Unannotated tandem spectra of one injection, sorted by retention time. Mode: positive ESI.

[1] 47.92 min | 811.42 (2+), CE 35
# Ion m/z	rel. int.
308.31	0.027
666.16	0.077
666.85	0.033
680.14	0.374
681.04	0.106
722.89	0.120
723.68	0.020
728.45	0.026
736.85	1.000
737.99	0.041
788.17	0.104
789.19	0.058
793.65	0.048
794.45	0.022
801.74	0.024
994.53	0.024
995.46	0.022
1065.57	0.036
1066.48	0.059
1164.54	0.100
1165.61	0.146
1166.67	0.025
1221.64	0.038
1222.59	0.058
1223.72	0.021

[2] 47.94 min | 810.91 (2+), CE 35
# Ion m/z	rel. int.
308.13	0.029
421.36	0.025
439.34	0.020
666.07	0.092
667.02	0.021
679.92	0.286
680.54	0.207
722.71	0.099
727.87	0.071
736.55	1.000
737.41	0.098
780.42	0.021
788.06	0.149
788.95	0.036
793.26	0.066
793.98	0.039
801.53	0.022
994.60	0.038
995.56	0.021
1065.46	0.089
1066.67	0.031
1164.51	0.155
1165.58	0.096
1166.48	0.032
1221.59	0.078
1222.64	0.032

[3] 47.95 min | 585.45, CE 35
# Ion m/z	rel. int.
199.24	0.039
213.06	0.042
227.29	0.035
233.23	0.036
285.38	0.036
307.36	0.037
309.29	0.058
323.24	0.042
327.35	0.039
335.24	0.037
337.29	0.051
347.36	0.041
349.35	0.038
355.37	0.041
365.31	0.038
381.31	0.053
391.44	0.056
395.51	0.074
405.34	0.039
407.38	0.045
415.52	0.036
443.49	0.038
447.42	0.047
461.39	0.062
465.41	0.036
473.38	0.093
475.42	0.203
483.42	0.035
489.39	0.063
493.44	0.477
501.47	0.088
511.40	0.198
515.32	0.048
549.44	0.079
557.42	0.038
567.41	1.000

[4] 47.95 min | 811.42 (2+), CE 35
# Ion m/z	rel. int.
308.25	0.031
439.13	0.021
538.32	0.020
665.87	0.060
666.56	0.077
680.09	0.481
680.97	0.097
722.32	0.066
723.09	0.119
727.74	0.046
728.55	0.027
736.61	1.000
737.48	0.206
787.90	0.116
788.56	0.135
793.23	0.077
794.04	0.057
801.86	0.086
994.45	0.040
1065.46	0.064
1066.39	0.049
1164.51	0.155
1165.52	0.117
1166.66	0.029
1221.56	0.065
1222.55	0.048

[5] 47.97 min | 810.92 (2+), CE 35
# Ion m/z	rel. int.
308.06	0.038
456.24	0.048
538.20	0.034
555.36	0.027
666.15	0.174
680.06	0.710
680.96	0.088
722.39	0.140
723.16	0.122
727.65	0.042
728.40	0.025
736.40	1.000
737.04	0.749
788.15	0.353
788.99	0.041
793.18	0.131
793.97	0.050
801.38	0.030
802.03	0.058
994.52	0.051
995.60	0.053
1065.53	0.153
1066.55	0.041
1164.51	0.271
1165.50	0.186
1166.58	0.028
1221.56	0.118
1222.55	0.045
1223.68	0.030

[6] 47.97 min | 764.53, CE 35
# Ion m/z	rel. int.
233.14	0.022
269.37	0.029
307.21	0.062
335.39	0.058
475.45	0.065
487.54	0.031
493.32	0.050
511.30	0.026
567.46	0.163
585.57	1.000
623.50	0.026
675.38	0.080
728.65	0.020
729.52	0.294
747.39	0.048

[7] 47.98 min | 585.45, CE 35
# Ion m/z	rel. int.
213.33	0.034
231.30	0.042
259.32	0.034
261.28	0.035
267.45	0.034
295.34	0.044
307.32	0.033
309.30	0.068
327.45	0.035
333.28	0.035
335.48	0.036
337.46	0.055
345.39	0.032
355.46	0.034
359.37	0.037
381.40	0.050
391.43	0.035
395.37	0.052
409.37	0.032
419.49	0.040
443.43	0.048
447.29	0.046
457.51	0.033
461.38	0.062
473.35	0.050
475.50	0.205
487.46	0.094
493.45	0.465
501.46	0.081
503.35	0.034
511.44	0.163
515.49	0.060
529.43	0.042
539.49	0.037
549.48	0.085
567.47	1.000

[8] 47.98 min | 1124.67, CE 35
# Ion m/z	rel. int.
864.59	0.023
994.60	0.047
995.64	0.065
1037.66	0.021
1038.76	0.045
1065.65	0.564
1066.66	1.000
1095.63	0.021
1096.66	0.044
1105.70	0.146
1106.70	0.250

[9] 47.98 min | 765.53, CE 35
# Ion m/z	rel. int.
241.23	0.052
259.57	0.090
310.25	0.043
325.01	0.084
335.21	0.070
337.08	0.178
345.62	0.055
366.54	0.048
391.10	0.037
398.36	0.044
424.13	0.037
432.14	0.051
474.19	0.064
490.59	0.050
497.41	0.041
501.17	0.098
502.37	0.047
544.76	0.037
568.57	0.137
585.48	0.085
586.45	1.000
587.65	0.070
593.61	0.043
621.69	0.045
624.47	0.072
667.70	0.053
680.19	0.047
694.38	0.043
698.68	0.037
707.54	0.076
719.19	0.047
722.16	0.035
729.84	0.093
730.54	0.249
733.81	0.054
739.65	0.095

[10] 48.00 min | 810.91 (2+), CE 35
# Ion m/z	rel. int.
308.29	0.026
439.30	0.021
538.21	0.021
665.75	0.023
666.38	0.113
671.32	0.031
679.85	0.294
680.53	0.207
722.44	0.083
723.14	0.081
728.15	0.038
736.61	1.000
737.47	0.105
787.92	0.167
788.58	0.085
793.21	0.052
793.88	0.023
801.85	0.031
994.41	0.027
1065.52	0.079
1066.46	0.025
1164.52	0.206
1165.56	0.113
1166.57	0.021
1221.62	0.075
1222.58	0.027

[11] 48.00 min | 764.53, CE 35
# Ion m/z	rel. int.
297.30	0.020
307.35	0.061
335.27	0.039
435.37	0.028
443.44	0.027
461.48	0.032
475.42	0.032
509.45	0.042
567.38	0.124
585.53	1.000
605.37	0.032
622.18	0.026
623.86	0.028
681.71	0.023
728.43	0.026
729.34	0.143
747.36	0.048

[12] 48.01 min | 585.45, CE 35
# Ion m/z	rel. int.
185.21	0.037
199.26	0.052
201.21	0.042
241.34	0.048
255.27	0.043
283.39	0.037
309.38	0.057
319.31	0.039
323.23	0.045
327.35	0.043
333.37	0.059
335.43	0.077
337.35	0.056
349.36	0.067
355.41	0.036
369.43	0.040
381.42	0.048
387.31	0.047
395.41	0.064
407.52	0.044
429.33	0.038
437.62	0.038
447.41	0.039
461.31	0.054
473.45	0.070
475.48	0.227
487.45	0.106
489.42	0.043
493.45	0.559
501.48	0.074
503.30	0.068
511.43	0.274
515.45	0.078
529.54	0.092
549.52	0.089
567.45	1.000

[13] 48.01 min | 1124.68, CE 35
# Ion m/z	rel. int.
863.45	0.032
994.60	0.081
995.64	0.063
1037.63	0.031
1038.64	0.043
1065.62	1.000
1066.60	0.919
1095.63	0.032
1096.61	0.035
1105.76	0.263
1106.69	0.197

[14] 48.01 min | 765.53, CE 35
# Ion m/z	rel. int.
260.25	0.091
323.26	0.113
353.60	0.259
361.94	0.046
388.18	0.042
396.24	0.095
428.64	0.146
458.51	0.137
462.72	0.062
464.35	0.054
504.65	0.140
515.23	0.116
551.29	0.032
553.28	0.645
556.22	0.026
565.37	0.032
567.34	0.254
568.46	0.187
586.12	1.000
586.79	0.157
593.09	0.177
623.84	0.064
655.28	0.075
730.50	0.103
747.38	0.026
748.56	0.076

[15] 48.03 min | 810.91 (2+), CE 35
# Ion m/z	rel. int.
308.18	0.024
439.17	0.027
666.10	0.098
666.99	0.033
680.09	0.452
680.92	0.067
722.29	0.064
723.05	0.099
727.62	0.048
736.59	1.000
737.39	0.140
788.11	0.174
793.26	0.071
793.97	0.031
801.80	0.023
994.41	0.054
1065.54	0.080
1066.55	0.038
1164.54	0.194
1165.62	0.098
1166.75	0.020
1221.50	0.057
1222.57	0.039

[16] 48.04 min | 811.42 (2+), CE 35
# Ion m/z	rel. int.
456.18	0.023
666.12	0.121
667.06	0.030
680.12	0.426
681.04	0.105
722.47	0.043
723.13	0.105
728.13	0.038
736.67	1.000
737.53	0.176
788.18	0.214
789.00	0.040
793.33	0.068
794.14	0.040
801.82	0.054
994.44	0.029
995.46	0.025
1065.45	0.059
1066.49	0.050
1164.57	0.154
1165.53	0.107
1166.47	0.026
1221.56	0.056
1222.61	0.042

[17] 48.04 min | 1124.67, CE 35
# Ion m/z	rel. int.
863.64	0.022
994.60	0.067
995.60	0.060
1037.74	0.031
1038.71	0.036
1065.65	1.000
1066.64	0.872
1095.62	0.036
1096.62	0.037
1105.64	0.207
1106.69	0.228

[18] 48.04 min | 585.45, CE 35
# Ion m/z	rel. int.
173.27	0.036
185.27	0.058
197.26	0.036
213.16	0.049
241.19	0.069
271.35	0.058
283.16	0.073
287.17	0.037
307.23	0.051
309.31	0.036
311.40	0.050
317.40	0.037
323.46	0.063
335.39	0.075
337.36	0.071
351.28	0.052
355.29	0.041
369.26	0.045
391.31	0.070
395.36	0.078
457.56	0.038
459.42	0.038
461.39	0.073
463.60	0.046
473.49	0.042
475.45	0.211
487.34	0.056
489.34	0.052
493.59	0.465
501.52	0.081
511.55	0.203
515.44	0.052
529.41	0.081
539.47	0.052
549.68	0.040
567.45	1.000

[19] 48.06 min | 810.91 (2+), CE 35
# Ion m/z	rel. int.
308.25	0.036
665.85	0.089
666.64	0.064
680.07	0.437
680.95	0.043
722.65	0.152
727.77	0.036
728.52	0.021
736.58	1.000
737.55	0.107
780.32	0.025
788.09	0.219
788.97	0.030
793.20	0.071
794.16	0.023
801.64	0.037
994.41	0.045
995.56	0.025
1065.51	0.078
1066.55	0.040
1164.59	0.190
1165.55	0.101
1166.65	0.022
1221.63	0.059
1222.68	0.034

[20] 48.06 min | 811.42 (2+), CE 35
# Ion m/z	rel. int.
308.17	0.035
456.25	0.026
666.19	0.176
667.06	0.038
671.42	0.024
680.17	0.649
681.05	0.114
722.74	0.160
723.54	0.048
727.65	0.046
728.32	0.046
736.36	0.607
737.00	1.000
738.02	0.046
788.23	0.232
789.10	0.061
792.75	0.037
793.66	0.116
801.75	0.093
994.47	0.042
995.46	0.032
1065.51	0.099
1066.55	0.070
1067.49	0.024
1164.58	0.182
1165.57	0.165
1166.56	0.040
1221.57	0.068
1222.63	0.065

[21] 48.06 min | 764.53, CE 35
# Ion m/z	rel. int.
231.29	0.035
232.98	0.052
305.43	0.064
335.25	0.041
337.50	0.023
383.71	0.033
387.35	0.054
405.64	0.039
420.38	0.038
475.49	0.037
479.71	0.029
485.42	0.028
487.36	0.052
489.62	0.022
491.69	0.022
493.48	0.051
494.34	0.055
511.54	0.032
539.50	0.029
567.25	0.148
584.45	0.038
585.52	1.000
623.28	0.025
711.80	0.024
719.54	0.075
729.53	0.070

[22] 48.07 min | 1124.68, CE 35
# Ion m/z	rel. int.
864.55	0.022
994.58	0.029
995.68	0.070
1038.68	0.031
1065.67	0.398
1066.66	1.000
1096.69	0.030
1105.66	0.097
1106.67	0.265

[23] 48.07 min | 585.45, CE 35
# Ion m/z	rel. int.
213.19	0.037
215.30	0.046
231.16	0.035
241.32	0.064
269.26	0.043
307.34	0.037
309.34	0.055
333.24	0.051
335.31	0.075
355.33	0.060
365.41	0.047
369.30	0.060
373.28	0.035
379.49	0.042
381.39	0.038
391.39	0.037
393.31	0.037
395.39	0.062
405.35	0.040
413.53	0.035
447.46	0.047
449.46	0.042
461.41	0.097
473.49	0.080
475.49	0.246
487.51	0.076
489.58	0.045
493.42	0.568
501.31	0.100
503.36	0.046
511.41	0.177
515.44	0.091
529.50	0.095
531.45	0.039
549.53	0.099
567.47	1.000

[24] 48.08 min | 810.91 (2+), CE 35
# Ion m/z	rel. int.
308.24	0.052
421.28	0.025
439.38	0.029
538.28	0.035
555.32	0.021
626.33	0.027
666.06	0.169
666.98	0.021
679.88	0.441
680.53	0.294
713.35	0.020
722.52	0.198
723.34	0.026
727.67	0.072
728.32	0.032
736.37	1.000
737.01	0.766
763.89	0.024
779.39	0.023
780.15	0.022
788.11	0.243
789.07	0.034
793.11	0.044
793.82	0.097
801.83	0.076
994.55	0.051
995.45	0.031
1065.48	0.075
1066.47	0.068
1164.55	0.265
1165.56	0.149
1166.52	0.033
1221.57	0.078
1222.58	0.067
1360.07	0.021

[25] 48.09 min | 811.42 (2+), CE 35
# Ion m/z	rel. int.
308.30	0.029
665.89	0.063
666.66	0.110
680.17	0.461
680.97	0.102
722.35	0.035
723.02	0.085
728.24	0.038
736.72	1.000
737.54	0.193
788.24	0.158
789.09	0.047
793.23	0.043
793.86	0.047
802.00	0.076
994.42	0.030
995.60	0.032
1065.48	0.068
1066.56	0.047
1164.54	0.108
1165.57	0.150
1166.60	0.039
1221.53	0.041
1222.60	0.067
1223.58	0.023

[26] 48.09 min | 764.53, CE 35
# Ion m/z	rel. int.
259.27	0.030
261.58	0.049
263.18	0.055
289.29	0.022
306.79	0.027
309.39	0.051
401.10	0.029
403.47	0.030
415.38	0.040
421.65	0.039
433.59	0.064
475.24	0.031
493.45	0.035
497.00	0.020
503.61	0.046
511.87	0.028
539.67	0.033
567.54	0.055
585.58	1.000
623.62	0.141
659.61	0.022
704.46	0.029
706.45	0.022
729.46	0.274
746.37	0.062
747.41	0.031

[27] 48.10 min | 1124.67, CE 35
# Ion m/z	rel. int.
863.49	0.023
864.47	0.021
994.62	0.062
995.63	0.083
1037.63	0.030
1038.63	0.041
1065.65	1.000
1066.65	0.968
1095.67	0.044
1096.71	0.046
1105.67	0.231
1106.66	0.265

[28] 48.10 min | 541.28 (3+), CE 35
# Ion m/z	rel. int.
491.53	0.123
498.38	0.027
509.84	0.105
525.80	0.071
626.28	0.020
680.28	0.055
736.78	1.000

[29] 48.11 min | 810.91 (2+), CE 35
# Ion m/z	rel. int.
308.23	0.047
439.33	0.030
456.27	0.039
538.29	0.031
666.10	0.193
667.03	0.036
679.82	0.477
680.56	0.405
722.68	0.196
727.66	0.061
728.62	0.052
736.37	1.000
736.99	0.747
763.94	0.029
788.22	0.333
789.07	0.039
793.33	0.140
793.97	0.045
801.70	0.080
994.41	0.083
995.51	0.023
1065.45	0.093
1066.47	0.062
1164.57	0.282
1165.56	0.167
1166.65	0.027
1221.67	0.114
1222.68	0.065
1223.76	0.021
1358.52	0.020

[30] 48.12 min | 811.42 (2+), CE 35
# Ion m/z	rel. int.
308.24	0.025
439.15	0.023
456.15	0.032
666.23	0.129
666.99	0.043
680.14	0.604
681.07	0.176
722.75	0.130
723.56	0.048
728.10	0.048
736.72	1.000
737.46	0.323
788.36	0.250
789.43	0.035
793.64	0.104
794.46	0.034
801.81	0.073
802.52	0.046
995.55	0.052
1065.57	0.069
1066.55	0.086
1164.59	0.099
1165.56	0.174
1166.63	0.087
1221.63	0.065
1222.59	0.060
1223.59	0.025

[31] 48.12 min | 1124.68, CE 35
# Ion m/z	rel. int.
864.58	0.021
994.61	0.040
995.60	0.074
1038.77	0.041
1065.66	0.499
1066.64	1.000
1096.62	0.038
1105.67	0.106
1106.68	0.261

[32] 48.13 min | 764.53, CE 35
# Ion m/z	rel. int.
243.48	0.042
305.32	0.040
309.61	0.051
335.55	0.047
391.52	0.030
399.05	0.032
405.13	0.068
409.25	0.047
449.17	0.023
457.36	0.022
459.27	0.044
471.63	0.051
475.45	0.038
487.65	0.121
493.53	0.049
501.61	0.058
511.41	0.040
529.66	0.083
549.62	0.068
567.37	0.315
570.29	0.021
573.62	0.052
584.96	0.291
585.58	1.000
623.43	0.195
649.62	0.026
683.04	0.058
686.47	0.064
689.81	0.026
695.49	0.055
711.56	0.035
727.69	0.036
729.33	0.168
745.00	0.033
746.49	0.058
747.71	0.027

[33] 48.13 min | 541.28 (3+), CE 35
# Ion m/z	rel. int.
482.39	0.024
491.56	0.168
497.95	0.046
509.99	0.124
524.60	0.024
526.03	0.066
626.36	0.021
680.34	0.056
736.29	0.450
736.93	1.000

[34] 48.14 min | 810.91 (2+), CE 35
# Ion m/z	rel. int.
308.28	0.041
407.24	0.022
439.31	0.027
456.16	0.053
533.40	0.029
538.28	0.043
626.37	0.031
666.07	0.272
667.02	0.032
671.24	0.023
680.03	0.900
680.89	0.094
722.58	0.224
723.50	0.045
727.90	0.110
728.68	0.024
736.33	1.000
736.97	0.907
779.80	0.026
788.15	0.342
789.05	0.052
792.69	0.048
793.66	0.166
801.73	0.072
994.53	0.071
995.58	0.028
1065.43	0.136
1066.53	0.061
1137.49	0.026
1164.55	0.290
1165.61	0.192
1166.63	0.033
1221.59	0.099
1222.61	0.077
1223.47	0.021
1358.71	0.022

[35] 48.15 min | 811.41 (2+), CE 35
# Ion m/z	rel. int.
308.27	0.024
439.15	0.026
456.20	0.022
666.17	0.099
666.88	0.026
680.12	0.434
680.95	0.093
722.78	0.157
728.08	0.073
736.65	1.000
737.51	0.172
788.28	0.204
789.03	0.052
793.27	0.080
793.97	0.052
801.83	0.072
994.45	0.049
1065.45	0.066
1066.41	0.045
1164.53	0.155
1165.53	0.112
1166.53	0.044
1221.58	0.056
1222.56	0.062
1223.48	0.025

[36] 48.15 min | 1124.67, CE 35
# Ion m/z	rel. int.
864.65	0.022
994.82	0.036
995.81	0.070
1038.65	0.042
1065.84	0.479
1066.69	1.000
1067.65	0.023
1096.69	0.036
1105.75	0.084
1106.69	0.272

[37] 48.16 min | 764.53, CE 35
# Ion m/z	rel. int.
231.44	0.047
241.47	0.037
335.19	0.036
337.31	0.101
365.63	0.020
421.48	0.031
427.07	0.063
451.26	0.024
463.31	0.062
477.30	0.023
493.44	0.068
509.28	0.094
515.43	0.038
541.14	0.030
553.58	0.130
567.13	0.213
567.73	0.067
585.55	1.000
586.77	0.072
608.38	0.032
623.24	0.121
636.30	0.094
678.92	0.026
723.87	0.053
729.32	0.350
737.04	0.133
737.83	0.034
746.80	0.088
747.45	0.201

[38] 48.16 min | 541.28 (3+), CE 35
# Ion m/z	rel. int.
456.25	0.020
491.61	0.145
498.17	0.032
510.02	0.125
525.87	0.037
680.33	0.036
736.77	1.000
737.46	0.166

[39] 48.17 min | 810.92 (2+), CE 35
# Ion m/z	rel. int.
308.35	0.032
421.26	0.024
439.20	0.029
456.17	0.027
538.41	0.026
609.38	0.031
626.26	0.021
665.84	0.085
666.54	0.109
680.08	0.940
680.90	0.109
722.66	0.244
723.49	0.056
727.69	0.086
728.41	0.025
736.31	1.000
736.97	0.953
780.35	0.020
788.13	0.333
792.94	0.058
793.76	0.151
801.71	0.073
994.42	0.086
995.64	0.030
1065.46	0.112
1066.60	0.064
1136.49	0.030
1164.48	0.299
1165.61	0.156
1166.58	0.051
1221.58	0.135
1222.65	0.096

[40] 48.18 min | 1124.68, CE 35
# Ion m/z	rel. int.
994.64	0.029
995.60	0.077
1038.69	0.030
1065.74	0.485
1066.66	1.000
1067.69	0.029
1096.68	0.036
1105.88	0.109
1106.70	0.228

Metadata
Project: Comparison of leaf metabolites among spinach varieties 2
Repository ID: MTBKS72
